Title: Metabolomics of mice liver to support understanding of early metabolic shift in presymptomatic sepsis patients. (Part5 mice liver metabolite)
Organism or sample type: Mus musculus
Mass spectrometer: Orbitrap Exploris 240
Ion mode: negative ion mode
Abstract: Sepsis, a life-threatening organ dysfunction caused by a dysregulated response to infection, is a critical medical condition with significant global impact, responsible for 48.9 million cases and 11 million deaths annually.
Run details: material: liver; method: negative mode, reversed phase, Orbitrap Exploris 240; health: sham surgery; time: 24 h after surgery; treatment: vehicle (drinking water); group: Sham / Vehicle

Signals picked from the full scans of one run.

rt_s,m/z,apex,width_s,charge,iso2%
799,266.896,3.3e4,24,-,-
799,123.911,3.3e4,5,-,-
799,483.792,3.2e4,11,-,-
799,527.808,3.2e4,13,-,-
799,134.875,3.2e4,6,-,-
800,233.890,4.5e4,149,-,-
800,186.934,3.4e4,12,-,-
800,426.829,3.4e4,7,-,-
801,141.936,3.7e4,19,-,-
801,398.887,3.5e4,5,-,-
802,535.808,3.2e4,5,-,-
803,325.907,3.9e4,10,-,-
803,119.033,3.5e4,25,-,-
804,102.934,8.2e4,6,-,-
804,778.711,3.9e4,17,-,-
804,83.931,3.8e4,20,-,-
804,136.872,3.5e4,26,-,-
804,348.839,3.4e4,11,-,-
805,288.936,4.6e4,82,-,-
805,450.842,3.4e4,26,-,-
806,127.942,4.5e4,15,-,-
806,223.951,4.4e4,222,-,-
806,290.890,3.3e4,5,-,-
806,136.906,3.3e4,90,-,-
806,462.878,6.6e4,15,-,-
806,343.893,3.6e4,6,-,-
807,223.901,1.2e5,48,-,-
807,102.934,7.8e4,5,-,-
807,294.880,4.3e4,24,-,-
807,324.846,3.5e4,9,-,-
808,519.778,4.1e4,30,-,-
808,199.887,3.5e4,16,-,-
808,556.720,3.4e4,16,-,-
808,464.803,3.7e4,20,-,-
808,320.834,3.6e4,32,-,-
808,535.807,3.6e4,7,-,-
809,550.800,4.7e4,23,-,-
809,209.919,3.4e4,4,-,-
810,166.994,4.2e4,26,-,-
810,308.864,3.8e4,40,-,-
810,168.836,3.7e4,19,-,-
810,402.867,4.5e4,62,-,-
810,130.984,3.7e4,15,-,-
811,418.846,3.5e4,31,-,-
811,214.926,3.4e4,9,-,-
811,355.849,3.4e4,18,-,-
811,203.074,3.3e4,14,-,-
811,318.891,3.3e4,5,-,-
812,394.817,4.0e4,11,-,-
812,276.896,3.6e4,32,-,-
813,451.808,4.0e4,109,-,-
813,384.874,3.7e4,7,-,-
813,414.851,3.4e4,16,-,-
814,669.750,3.6e4,11,-,-
814,407.879,3.6e4,24,-,-
814,102.933,8.0e4,10,-,-
815,191.946,3.6e4,30,-,-
816,183.856,8.7e4,5,-,-
816,199.851,7.8e4,3,-,-
816,624.755,4.0e4,40,-,-
816,134.895,9.4e4,5,-,-
816,561.865,3.5e4,18,-,-
816,426.829,3.4e4,28,-,-
816,146.884,3.4e4,7,-,-
817,357.922,3.8e4,20,-,-
817,305.870,3.7e4,44,-,-
817,468.816,3.5e4,24,-,-
818,219.951,1.3e5,72,-,-
818,238.858,4.1e4,54,-,-
818,367.877,3.5e4,11,-,-
818,432.182,3.4e4,5,-,-
818,342.825,3.3e4,7,-,-
818,98.939,1.4e5,5,-,-
818,132.923,1.3e5,3,-,-
818,83.931,5.2e4,5,-,-
818,202.929,4.9e4,24,-,-
818,350.858,4.4e4,32,-,-
818,297.925,3.8e4,30,-,-
819,748.724,3.5e4,12,-,-
819,333.865,3.4e4,13,-,-
820,209.919,3.9e4,9,-,-
821,102.933,8.4e4,12,-,-
821,219.950,7.5e4,7,-,-
821,463.890,4.0e4,41,-,-
821,147.942,3.2e4,10,-,-
822,594.838,3.7e4,3,-,-
822,191.843,3.7e4,26,-,-
822,344.864,3.3e4,5,-,-
822,617.768,3.2e4,4,-,-
824,582.881,3.7e4,23,-,-
824,130.984,3.6e4,3,-,-
824,136.872,3.6e4,33,-,-
824,257.920,3.4e4,19,-,-
825,204.974,4.2e4,16,-,-
825,541.824,4.1e4,18,-,-
826,452.923,4.0e4,15,-,-
826,667.704,3.2e4,23,-,-
826,156.895,4.1e4,46,-,-
826,165.894,3.6e4,12,-,-
826,237.959,3.5e4,8,-,-
827,182.902,4.7e4,39,-,-
827,178.904,3.7e4,33,-,-
827,294.880,3.7e4,39,-,-
827,606.788,3.5e4,5,-,-
827,384.874,3.5e4,7,-,-
827,561.866,3.4e4,3,-,-
828,515.823,1.1e5,3,-,-
828,500.784,5.2e4,5,-,-
828,262.858,4.9e4,55,-,-
828,407.879,3.9e4,14,-,-
828,778.711,3.6e4,11,-,-
828,146.884,3.4e4,9,-,-
828,174.951,3.3e4,18,-,-
828,337.876,3.3e4,8,-,-
828,544.819,3.5e4,7,-,-
828,306.859,3.4e4,7,-,-
828,218.952,3.4e4,18,-,-
829,223.902,1.2e5,14,-,-
830,619.767,5.4e4,35,-,-
830,271.874,4.2e4,25,-,-
830,318.799,3.6e4,18,-,-
830,278.890,4.8e4,52,-,-
830,358.841,4.5e4,109,-,-
830,672.780,3.8e4,18,-,-
831,224.909,4.1e4,28,-,-
832,324.846,3.5e4,6,-,-
832,130.984,3.2e4,14,-,-
832,231.871,3.4e4,7,-,-
833,100.953,3.5e4,12,-,-
833,173.876,3.5e4,16,-,-
833,183.856,1.3e5,3,-,-
833,515.823,1.3e5,5,-,-
833,212.911,1.3e5,4,-,-
833,219.951,1.1e5,11,-,-
833,199.851,9.3e4,3,-,-
833,597.790,6.4e4,6,-,-
833,142.929,4.6e4,5,-,-
833,451.808,4.5e4,41,-,-
833,244.884,4.3e4,9,-,-
833,463.891,4.1e4,13,-,-
833,131.944,4.0e4,9,-,-
833,216.870,4.0e4,16,-,-
833,790.697,3.9e4,11,-,-
833,657.716,3.4e4,19,-,-
833,321.872,3.4e4,12,-,-
833,141.936,3.3e4,24,-,-
834,204.897,3.9e4,12,-,-
834,251.915,3.7e4,36,-,-
834,344.864,3.5e4,9,-,-
835,102.934,8.4e4,22,-,-
835,266.896,3.4e4,47,-,-
835,418.846,3.3e4,8,-,-
835,147.939,3.7e4,64,-,-
835,230.905,3.3e4,10,-,-
835,209.919,3.3e4,7,-,-
836,214.880,3.7e4,9,-,-
837,518.831,3.7e4,32,-,-
837,238.858,3.6e4,5,-,-
837,124.891,4.1e4,9,-,-
837,340.203,3.7e4,16,-,-
838,168.836,5.1e4,58,-,-
838,616.769,3.3e4,5,-,-
839,193.997,3.7e4,16,-,-
839,290.890,3.6e4,27,-,-
839,199.887,4.1e4,28,-,-
839,204.974,4.1e4,4,-,-
839,365.884,3.8e4,19,-,-
839,522.776,3.5e4,12,-,-
840,754.740,4.8e4,9,-,-
840,250.884,4.7e4,69,-,-
840,617.768,4.1e4,8,-,-
841,155.897,4.0e4,31,-,-
841,464.803,3.9e4,14,-,-
841,541.825,3.6e4,7,-,-
842,790.696,4.1e4,4,-,-
843,657.750,5.3e4,69,-,-
843,452.923,3.7e4,10,-,-
843,748.724,3.2e4,9,-,-
843,191.843,3.3e4,4,-,-
844,159.887,4.3e4,32,-,-
844,219.845,4.1e4,28,-,-
844,624.755,3.3e4,3,-,-
845,308.864,4.4e4,32,-,-
845,355.850,4.7e4,32,-,-
846,183.856,1.7e5,2,-,-
846,212.911,1.5e5,3,-,-
846,338.874,1.4e5,3,-,-
846,350.858,8.3e4,4,-,-
846,500.785,8.0e4,4,-,-
846,201.866,7.1e4,8,-,-
846,482.811,6.0e4,7,-,-
846,162.934,5.1e4,22,-,-
846,418.846,4.3e4,10,-,-
846,285.853,4.3e4,30,-,-
846,654.721,3.9e4,7,-,-
846,182.902,3.6e4,24,-,-
846,348.839,3.6e4,8,-,-
847,99.926,2.1e5,3,-,-
847,145.923,1.3e5,3,-,-
847,163.897,1.3e5,8,-,-
